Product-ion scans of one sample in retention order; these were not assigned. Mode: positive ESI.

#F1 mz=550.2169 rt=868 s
strong (>30%): 221.1121 222.0411 223.0121 225.0560 226.0351 239.1240 239.9950 240.9530 242.1171 298.1790

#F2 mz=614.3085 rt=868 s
strong (>30%): 310.2971
medium (5-30%): 85.0830 86.9980 89.0391 97.0880 133.0740 151.0100 227.1870 337.3010 473.1971

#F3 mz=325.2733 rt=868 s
strong (>30%): 213.0460 269.1060 307.2570
medium (5-30%): 56.9711 81.0590 82.9631 95.0551 97.0280 109.0610 297.2260

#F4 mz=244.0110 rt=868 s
strong (>30%): 54.9590 83.0980 159.9321
medium (5-30%): 73.0200 84.9800 112.0800 131.9430 188.1200 216.0330 226.1230

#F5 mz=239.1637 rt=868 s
strong (>30%): 118.9980 179.0811 221.0670
medium (5-30%): 44.9300 56.9540 91.0411 95.0950 104.9900 123.1161 193.0580

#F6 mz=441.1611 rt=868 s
strong (>30%): 99.0250 352.1030
medium (5-30%): 89.0780 119.0800 123.1600 133.0750 180.9730 329.1210 423.2330
weak (<5%): 199.2470

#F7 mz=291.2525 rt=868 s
strong (>30%): 56.9921 71.0321 85.0320 88.9640 109.0581 121.1350 123.0731 231.1880 255.1360 273.2130

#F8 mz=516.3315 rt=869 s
strong (>30%): 102.1400 146.9980 311.2440 457.1551
medium (5-30%): 85.0750 86.1060 89.0691 119.0260 134.9961 457.5590

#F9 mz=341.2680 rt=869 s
strong (>30%): 72.9641 90.9970 99.0080 285.1390
medium (5-30%): 54.9011 67.0130 95.0980 109.1291 284.2720 323.2070

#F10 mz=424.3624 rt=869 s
strong (>30%): 85.0490
medium (5-30%): 59.9891 68.9980 83.0490 97.0540 144.0831
weak (<5%): 95.0581 99.0470 111.1210 263.1520

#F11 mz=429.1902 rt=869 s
strong (>30%): 99.0200 133.0851 358.9980
medium (5-30%): 73.0471 91.0910 119.0920 149.0930 203.0990 204.0860 205.1060

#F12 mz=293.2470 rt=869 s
strong (>30%): 123.1320
medium (5-30%): 101.0201 148.9850 197.0130 275.1870
weak (<5%): 57.0701 81.0400 95.0890 109.0360 257.1360

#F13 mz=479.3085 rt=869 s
strong (>30%): 202.1400 479.3080
medium (5-30%): 102.0751 234.1831 284.0821 285.1570 302.0220 334.7800 412.7260 461.2590

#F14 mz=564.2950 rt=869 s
strong (>30%): 119.0590 133.0750 134.0170
medium (5-30%): 120.1261 184.1091 279.0740 280.1071 281.1980 415.1300 507.3070

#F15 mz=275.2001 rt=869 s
strong (>30%): 104.9721 197.0361
medium (5-30%): 56.9711 80.9990 95.0340 109.1170 135.1170 201.0970 257.2080
weak (<5%): 123.1080

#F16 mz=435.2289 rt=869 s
strong (>30%): 267.0870 323.0700 379.1501
medium (5-30%): 57.0090 98.9570 119.0390
weak (<5%): 95.1200 123.0320 335.1290 417.3011

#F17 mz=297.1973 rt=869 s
strong (>30%): 56.9641 81.0560 95.0610 133.0700 225.0320 227.0110 241.1750 279.2600 280.9961 283.0030

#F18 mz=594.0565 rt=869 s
strong (>30%): 61.9141 90.0550 112.0380 130.1460 132.9640 221.1600 420.2981 493.8670 534.0630 577.1321

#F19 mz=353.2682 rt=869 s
strong (>30%): 56.9221 81.0410 123.0620 195.1380 297.1681 335.2630
medium (5-30%): 95.0861 109.1360 110.9271 149.1831

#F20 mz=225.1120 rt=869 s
strong (>30%): 81.0720 105.0011
medium (5-30%): 57.0711 68.9960 79.0190 95.0951 109.1090 123.1030 147.0310 197.0551

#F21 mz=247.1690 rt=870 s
strong (>30%): 56.9651 70.9770 95.1000 107.1011 109.1370 121.0980 149.0650 176.0470 176.9881 229.1130

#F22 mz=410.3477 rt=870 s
strong (>30%): 56.9731 71.0450 83.1000 88.9520 133.1060 195.1280 239.0450
medium (5-30%): 101.0181 177.1420 393.3360

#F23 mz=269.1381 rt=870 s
strong (>30%): 54.9190 57.0240 68.9930 71.0120 88.0240 91.0910 99.0691 100.0421 158.1780 228.2000

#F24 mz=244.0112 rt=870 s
strong (>30%): 115.1360 161.9360
medium (5-30%): 73.0000 82.9981 101.0881 109.0940 113.9550 140.9850 218.0181 228.1730

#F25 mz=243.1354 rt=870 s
strong (>30%): 54.9250 57.0050 69.0231 81.0291 102.0240 144.9811 159.0771 173.0210 201.1101 202.1530

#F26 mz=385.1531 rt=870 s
strong (>30%): 222.9391 225.0230 227.0130 239.0510 241.0611 331.1220
medium (5-30%): 72.9341 175.0240 220.9970 226.0331

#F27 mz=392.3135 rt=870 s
strong (>30%): 149.0081 149.9771
medium (5-30%): 57.0250 71.0000 99.0080 123.0680 143.1151 166.9980 202.2220 265.1911

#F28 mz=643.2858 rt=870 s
strong (>30%): 134.9850 191.1470 192.1040 265.1680 283.0450 463.1711 481.2210 555.1690 587.1661 625.1631

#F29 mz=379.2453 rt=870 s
strong (>30%): 89.0281 133.1070 267.1280 319.1981 323.1910 361.2050
medium (5-30%): 71.0080 85.0780 123.1590 148.9400

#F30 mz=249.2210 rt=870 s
strong (>30%): 56.9411 95.0330 109.1160 160.9931 193.1671
medium (5-30%): 117.9710 132.9430 137.0730 147.1390 231.1320

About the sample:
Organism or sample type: Homo sapiens
Instrument: Orbitrap Eclipse
Study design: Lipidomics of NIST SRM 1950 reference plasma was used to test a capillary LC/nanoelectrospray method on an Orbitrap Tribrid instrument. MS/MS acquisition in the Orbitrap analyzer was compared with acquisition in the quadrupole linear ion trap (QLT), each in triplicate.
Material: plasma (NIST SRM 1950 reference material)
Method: MS/MS in quadrupole linear ion trap
Title: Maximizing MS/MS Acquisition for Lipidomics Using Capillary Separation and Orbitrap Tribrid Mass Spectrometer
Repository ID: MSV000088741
